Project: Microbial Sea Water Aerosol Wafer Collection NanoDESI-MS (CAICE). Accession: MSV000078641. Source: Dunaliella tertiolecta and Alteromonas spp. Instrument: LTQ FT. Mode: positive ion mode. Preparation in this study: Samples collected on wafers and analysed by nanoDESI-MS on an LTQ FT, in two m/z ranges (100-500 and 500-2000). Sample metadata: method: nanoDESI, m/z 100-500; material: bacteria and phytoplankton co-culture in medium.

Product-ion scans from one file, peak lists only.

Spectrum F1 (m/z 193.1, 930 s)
MZ  Int. %
82.9  3
104.9  9
119.0  11
131.9  3
133.0  37
135.0  100
151.0  10
156.8  56
157.4  4
161.0  8
165.0  3
174.1  15
175.0  16
176.0  16

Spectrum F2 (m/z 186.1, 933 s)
MZ  Int. %
69.0  7
98.9  4
104.9  16
125.0  5
153.0  100
167.1  28
169.0  19

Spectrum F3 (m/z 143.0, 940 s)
MZ  Int. %
60.0  15
82.9  47
96.0  5
97.0  22
110.0  7
111.0  100
124.0  30
125.0  89
130.4  48
131.2  14

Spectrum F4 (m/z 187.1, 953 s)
MZ  Int. %
98.9  16
104.8  100
143.0  8
155.0  12
169.0  15

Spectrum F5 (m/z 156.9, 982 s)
MZ  Int. %
74.0  7
96.9  4
109.9  55
111.0  6
111.9  45
124.0  10
124.9  100
128.0  6
138.0  6
139.0  13
140.0  4

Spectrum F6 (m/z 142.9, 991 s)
MZ  Int. %
60.0  21
82.9  24
96.0  5
97.0  32
110.0  14
110.9  93
122.5  9
124.0  35
125.0  100
130.3  50
131.2  46

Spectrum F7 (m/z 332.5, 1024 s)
MZ  Int. %
193.0  17
203.0  16
240.3  72
259.2  7
271.1  14
273.2  100
275.1  58
277.1  9
287.1  55
289.1  20
305.1  9
313.2  23
314.1  13
315.2  52

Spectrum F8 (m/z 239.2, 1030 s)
MZ  Int. %
110.9  28
122.9  29
124.9  15
156.0  8
158.0  20
178.1  11
179.1  25
180.0  21
181.1  44
182.0  12
193.1  36
207.1  29
220.1  19
221.1  100

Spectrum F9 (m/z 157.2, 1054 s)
MZ  Int. %
74.0  3
78.9  3
101.9  4
110.0  37
111.0  4
111.9  22
124.0  6
124.8  100
138.0  3
139.0  12
140.0  4

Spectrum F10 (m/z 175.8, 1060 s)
MZ  Int. %
59.9  33
62.9  13
116.0  27
130.0  13
131.0  14
147.0  3
157.1  100
158.0  63

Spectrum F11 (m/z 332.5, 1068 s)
MZ  Int. %
193.0  9
203.1  8
240.3  100
241.3  15
273.2  83
274.1  13
275.1  63
277.2  9
287.1  49
289.2  21
305.2  20
313.3  8
314.2  18
315.2  73

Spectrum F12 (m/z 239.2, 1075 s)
MZ  Int. %
110.9  25
123.0  17
124.9  8
151.0  8
158.0  15
179.1  23
180.0  7
181.0  45
182.0  18
193.1  33
207.1  24
220.1  14
221.1  100
222.1  9

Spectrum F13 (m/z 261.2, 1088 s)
MZ  Int. %
123.0  12
203.1  100
217.0  17
229.1  12
242.1  6
243.1  33

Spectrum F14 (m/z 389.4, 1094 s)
MZ  Int. %
122.0  12
273.1  9
301.2  4
313.2  9
329.1  12
330.2  4
331.1  100
332.3  15
343.3  7
345.2  22
370.2  9
371.2  57

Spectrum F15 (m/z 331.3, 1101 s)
MZ  Int. %
193.1  13
203.1  22
240.3  63
249.1  10
263.0  12
271.2  20
273.2  100
274.2  11
285.1  10
287.2  12
295.1  6
312.2  5
313.1  66
314.1  15

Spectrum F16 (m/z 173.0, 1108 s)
MZ  Int. %
90.9  30
104.8  100
112.0  3
130.9  3
137.0  3
152.0  7
155.0  10
160.7  56

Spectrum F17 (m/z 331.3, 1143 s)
MZ  Int. %
193.1  10
203.0  13
240.2  92
249.0  18
255.1  9
256.1  9
263.0  20
271.1  27
273.1  100
274.2  11
285.2  16
287.1  31
313.2  63
314.1  25

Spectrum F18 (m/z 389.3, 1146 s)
MZ  Int. %
122.0  11
273.2  14
301.2  5
313.3  6
329.2  12
331.2  100
332.2  17
343.2  5
345.2  25
370.2  9
371.2  49
372.2  10

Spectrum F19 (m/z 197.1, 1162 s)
MZ  Int. %
68.9  16
82.9  13
122.9  47
124.9  15
137.1  5
138.9  17
152.0  10
160.6  100
164.0  4
165.0  62
169.1  6
178.1  5
179.0  30
180.0  5

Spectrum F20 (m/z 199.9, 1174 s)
MZ  Int. %
69.0  6
111.0  20
125.0  11
130.9  31
139.0  15
153.0  5
155.0  6
166.9  100
181.0  26

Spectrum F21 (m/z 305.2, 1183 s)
MZ  Int. %
191.1  16
203.0  11
212.3  86
217.0  18
237.0  6
245.1  46
247.1  100
259.1  24
261.1  55
273.2  8
277.1  6
286.3  16
287.2  81
288.2  19

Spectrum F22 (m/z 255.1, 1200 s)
MZ  Int. %
123.0  13
124.9  43
137.0  8
139.0  38
172.9  30
181.0  25
182.3  9
183.0  59
186.8  100
195.1  12
213.1  10
223.1  12
236.1  12
237.1  28

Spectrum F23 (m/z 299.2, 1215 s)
MZ  Int. %
134.9  14
211.0  64
212.0  5
217.1  11
225.1  20
239.2  5
243.1  17
253.1  7
255.1  7
267.1  6
271.0  100
272.1  11
280.3  6
281.1  18

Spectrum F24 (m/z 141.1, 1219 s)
MZ  Int. %
69.0  10
74.0  58
80.9  4
85.0  4
87.0  3
95.0  29
96.0  59
96.9  5
99.0  6
109.0  6
122.9  100
128.9  10
129.4  35

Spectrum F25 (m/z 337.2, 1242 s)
MZ  Int. %
193.1  6
237.1  7
249.1  23
269.0  12
275.2  7
277.2  32
278.2  24
279.1  100
280.2  9
291.1  8
293.2  7
318.2  22
319.2  66
320.2  8

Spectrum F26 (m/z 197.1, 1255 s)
MZ  Int. %
68.9  9
82.9  8
122.9  35
124.9  10
137.0  5
139.0  8
152.0  15
153.1  3
160.7  100
161.4  3
165.0  39
169.2  6
178.0  4
178.9  21
